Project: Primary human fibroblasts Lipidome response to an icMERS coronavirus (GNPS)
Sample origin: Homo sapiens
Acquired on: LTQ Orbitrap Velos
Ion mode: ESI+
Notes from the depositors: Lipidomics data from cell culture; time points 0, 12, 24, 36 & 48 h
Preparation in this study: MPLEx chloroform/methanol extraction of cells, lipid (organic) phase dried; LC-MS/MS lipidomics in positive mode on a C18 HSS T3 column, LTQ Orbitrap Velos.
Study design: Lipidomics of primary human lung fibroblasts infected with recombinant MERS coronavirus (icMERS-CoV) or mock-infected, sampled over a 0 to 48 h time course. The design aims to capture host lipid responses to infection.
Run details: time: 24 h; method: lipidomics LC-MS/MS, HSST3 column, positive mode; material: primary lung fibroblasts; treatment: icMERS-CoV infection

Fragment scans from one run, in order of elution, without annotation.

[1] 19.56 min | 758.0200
# above 70% of base peak
299.061,359.028
# 30-70%
149.044,221.083,225.042,281.051,341.017,355.069,415.036
# 10-30%
167.055,184.073,239.094,285.009,340.004,344.975,429.087
# below 10%
147.065,326.964,372.219,400.987,475.005,519.259

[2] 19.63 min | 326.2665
# above 70% of base peak
284.294,298.310
# below 10%
95.086,97.101,109.101,111.118,121.065,123.117,183.101,267.269,291.271,308.276,308.286

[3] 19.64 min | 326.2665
# above 70% of base peak
183.069
# 10-30%
284.326,298.344,308.314,309.251
# below 10%
266.317,290.327,294.350,295.212

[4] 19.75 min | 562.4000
# above 70% of base peak
103.039,281.247,562.401
# 30-70%
133.085,282.251
# 10-30%
100.886,104.043,172.925,174.014,177.111,258.772,325.406,340.086,345.133
# below 10%
106.854

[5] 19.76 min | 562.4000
# above 70% of base peak
545.444
# 30-70%
544.478,553.401,554.083
# 10-30%
281.266,504.512,527.409,530.450
# below 10%
135.997,282.283,365.415,419.327,432.206,433.259,475.255,477.328,499.482,502.387,505.497,517.355,526.623,554.978

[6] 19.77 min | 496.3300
# above 70% of base peak
184.083,478.420
# 10-30%
441.295
# below 10%
227.213,479.368

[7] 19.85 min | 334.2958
# above 70% of base peak
131.025
# 10-30%
113.037,316.284,317.245
# below 10%
83.074,99.131,111.148,123.131,137.140,139.181,149.185,163.171,167.188,169.119,171.119,177.160,212.227,233.156,278.221,296.273,298.350,299.322

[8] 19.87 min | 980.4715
# above 70% of base peak
980.459
# 10-30%
133.086,135.080,309.278
# below 10%
117.091,171.137,209.115,227.082,227.201,257.863,298.919,307.993,400.184,418.155,471.860,486.490,701.676

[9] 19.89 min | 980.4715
# above 70% of base peak
493.279,777.555
# 30-70%
511.267,795.430
# 10-30%
227.127,963.477
# below 10%
281.067,309.378,429.197,494.569,736.952,737.566,796.614,895.607,919.719,921.584,927.997,944.158,945.736,950.222,961.608,962.534

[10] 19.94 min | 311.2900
# above 70% of base peak
151.138,275.329
# 30-70%
109.118,165.171,191.197,293.310
# 10-30%
95.097,123.126,137.140,149.096,177.213,179.194,205.232,233.240,249.304
# below 10%
81.114,111.128,125.103,163.196,193.211,219.221,251.267

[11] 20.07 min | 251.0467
# above 70% of base peak
233.187
# 10-30%
175.098,193.149,205.221,209.167
# below 10%
109.099,117.137,123.106,125.069,132.120,135.139,137.153,149.133,151.144,165.210,167.175,181.192,187.213,191.197,195.096,215.275,232.241

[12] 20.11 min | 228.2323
# above 70% of base peak
210.081,211.213
# 30-70%
192.233
# 10-30%
142.144,168.049,169.186,175.132,182.236
# below 10%
94.899,111.072,116.135,126.112,134.100,137.078,144.152,152.110,158.146,164.149,166.078,170.181,171.200,224.124

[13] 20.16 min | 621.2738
# above 70% of base peak
565.210
# 30-70%
377.055,509.148,621.272
# 10-30%
433.117
# below 10%
147.117,181.025,184.073,189.163,197.035,227.046,239.047,253.098,255.077,279.078,295.109,313.120,369.183,453.087

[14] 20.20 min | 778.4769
# above 70% of base peak
156.942,271.004,729.409
# 10-30%
229.156,385.015,687.413,761.615
# below 10%
269.839,343.297,403.324,457.376,459.387,499.145,511.463,569.505,573.379,593.685,613.545,615.408,727.061,728.255,760.687

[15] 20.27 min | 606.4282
# above 70% of base peak
493.517
# 30-70%
265.300,492.402,494.478,588.599,589.497
# 10-30%
184.039,267.278,466.500,527.658,531.809,532.766,546.456,548.445,551.349,594.847
# below 10%
321.362,518.978,557.440,576.109,587.926,597.844

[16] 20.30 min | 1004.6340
# above 70% of base peak
255.231
# 30-70%
103.039
# 10-30%
115.075
# below 10%
99.044,111.044,129.091,133.086,147.064,269.246

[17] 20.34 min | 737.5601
# above 70% of base peak
720.614
# 30-70%
650.517,719.564
# 10-30%
307.280,518.146,552.554,639.557,649.655,677.629,691.523,693.364,701.785,705.615,706.899,710.937,729.058
# below 10%
477.408,589.404,605.622,681.558,694.385,729.704

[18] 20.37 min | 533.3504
# above 70% of base peak
515.495
# 30-70%
477.285,516.392,524.902
# 10-30%
255.292,421.420,473.196,475.404,487.472,497.370,501.381,514.518
# below 10%
269.290,392.946,403.327,445.249,457.451,459.495,474.321,479.545,488.690,489.471

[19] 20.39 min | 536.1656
# above 70% of base peak
299.061
# 30-70%
149.045,281.051,415.036
# 10-30%
167.055,344.976,359.028
# below 10%
147.065,184.073,221.084,223.063,225.042,239.094,297.082,326.965,341.017,355.069,403.326,503.107

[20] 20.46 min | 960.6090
# above 70% of base peak
255.220
# 30-70%
943.795
# 10-30%
942.872
# below 10%
235.133,256.047,269.282,299.296,309.311,387.406,407.319,495.431,515.519,586.532,647.561,689.488,733.480,767.624,783.600,802.608,891.756,928.709,944.708

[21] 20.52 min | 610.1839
# above 70% of base peak
355.069
# 10-30%
149.045,221.084,239.094,281.051,285.009,299.061,400.984
# below 10%
133.086,167.055,184.073,225.043,266.999,339.037,344.976,359.028,373.080,415.036,418.995,489.054,553.255

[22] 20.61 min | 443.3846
# above 70% of base peak
425.377
# 30-70%
426.406
# 10-30%
265.258,271.316,299.259,300.241,383.344,385.404,387.327,397.387,407.443,435.001
# below 10%
223.101,285.287,301.223,323.330,341.350,359.398,369.408,398.385,399.402,411.334

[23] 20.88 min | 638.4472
# above 70% of base peak
621.538
# 10-30%
255.259,518.417
# below 10%
369.238,582.363,583.345,620.642,622.256,629.483,630.174

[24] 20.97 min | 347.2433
# above 70% of base peak
291.210
# 30-70%
329.286
# 10-30%
235.205
# below 10%
123.116,149.172,151.066,179.180,191.139,193.128,207.171,217.080,221.239,225.214,231.108,289.274,290.357,292.227,301.337,305.276,311.269,319.361,330.298

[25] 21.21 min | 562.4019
# above 70% of base peak
544.671
# 10-30%
391.689,450.493,454.801,543.598,545.468
# below 10%
231.240,432.490,449.551,475.527,499.441,502.452,503.542,504.559,517.585,526.896,527.533,530.476,531.491,550.497,553.016,553.964

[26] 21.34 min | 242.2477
# above 70% of base peak
224.121
# 30-70%
225.113
# 10-30%
141.112,166.190,196.094,200.023
# below 10%
109.130,112.137,136.921,140.160,144.091,164.168,168.197,180.123,183.195,206.263

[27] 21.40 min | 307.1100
# above 70% of base peak
251.041
# 10-30%
289.275
# below 10%
137.078,151.090,163.161,177.206,181.202,195.190,205.183,209.149,219.254,223.197,233.131,237.276,249.302,251.900,271.219

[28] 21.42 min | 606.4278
# above 70% of base peak
588.498
# 30-70%
265.257,309.316,493.484,494.530,589.394,594.773
# 10-30%
184.052,247.288,267.315,321.304,492.453,531.616,532.525,546.341,548.470,551.401,570.374,571.587,574.633,595.487,597.979

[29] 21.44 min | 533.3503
# above 70% of base peak
255.231
# 10-30%
421.175
# below 10%
109.101,123.117,125.007,133.086,167.051,173.106,251.045,269.247,316.354,365.110,392.284,477.238,515.415

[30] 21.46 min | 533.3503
# above 70% of base peak
255.184
# 30-70%
477.336,515.430,524.639
# 10-30%
392.365,473.380,475.476,516.495
# below 10%
307.193,347.300,379.367,421.304,457.500,459.389,472.273,474.332,488.526,489.523,497.515,499.430,503.582,514.433
